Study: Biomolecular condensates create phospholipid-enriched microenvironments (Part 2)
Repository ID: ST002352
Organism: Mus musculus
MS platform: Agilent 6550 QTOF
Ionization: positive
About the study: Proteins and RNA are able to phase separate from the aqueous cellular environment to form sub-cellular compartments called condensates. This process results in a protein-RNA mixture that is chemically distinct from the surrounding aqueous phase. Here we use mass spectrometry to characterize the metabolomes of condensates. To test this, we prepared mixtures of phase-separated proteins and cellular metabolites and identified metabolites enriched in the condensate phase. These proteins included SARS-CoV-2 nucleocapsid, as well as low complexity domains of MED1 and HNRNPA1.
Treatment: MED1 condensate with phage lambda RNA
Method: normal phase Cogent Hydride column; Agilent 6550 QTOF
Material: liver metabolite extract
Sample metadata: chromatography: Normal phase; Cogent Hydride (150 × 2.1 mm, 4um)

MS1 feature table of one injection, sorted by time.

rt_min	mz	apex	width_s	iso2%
23.05	618.9	6.5e3	22	-
23.05	146.1	6.0e3	14	-
23.05	255.0	5.5e3	16	-
23.07	306.1	1.2e4	21	-
23.09	237.0	6.2e3	16	-
23.10	515.9	9.1e3	55	-
23.14	143.1	7.6e3	26	-
23.15	317.9	9.5e3	64	-
23.15	417.0	7.9e3	27	-
23.22	339.0	8.3e3	34	-
23.22	319.9	7.4e3	32	-
23.24	249.1	2.3e4	26	-
23.24	528.0	1.0e4	83	-
23.25	512.9	1.9e4	194	-
23.25	289.0	1.4e4	117	-
23.27	435.0	1.2e4	134	-
23.27	437.0	7.6e3	33	-
23.30	249.1	2.7e4	7	-
23.32	462.0	7.6e3	6	-
23.32	291.1	7.1e3	29	-
23.34	617.9	1.8e4	182	-
23.34	514.9	1.3e4	155	-
23.35	539.9	7.8e3	47	-
23.37	163.1	8.7e3	49	-
23.40	327.0	2.0e4	158	-
23.40	184.1	1.5e4	162	-
23.45	317.1	7.6e3	8	-
23.48	303.0	1.1e4	100	-
23.48	146.1	9.5e3	9	-
23.50	249.1	2.8e4	10	-
23.50	392.0	1.2e4	93	-
23.55	340.0	1.6e4	163	-
23.57	249.1	2.7e4	10	-
23.58	119.1	1.3e4	166	-
23.63	342.0	1.8e4	132	-
23.68	418.0	1.4e4	155	-
23.75	146.1	8.8e3	9	-
23.80	461.4	9.1e3	7	-
23.85	236.1	3.1e4	151	-
23.85	359.0	1.2e4	117	-
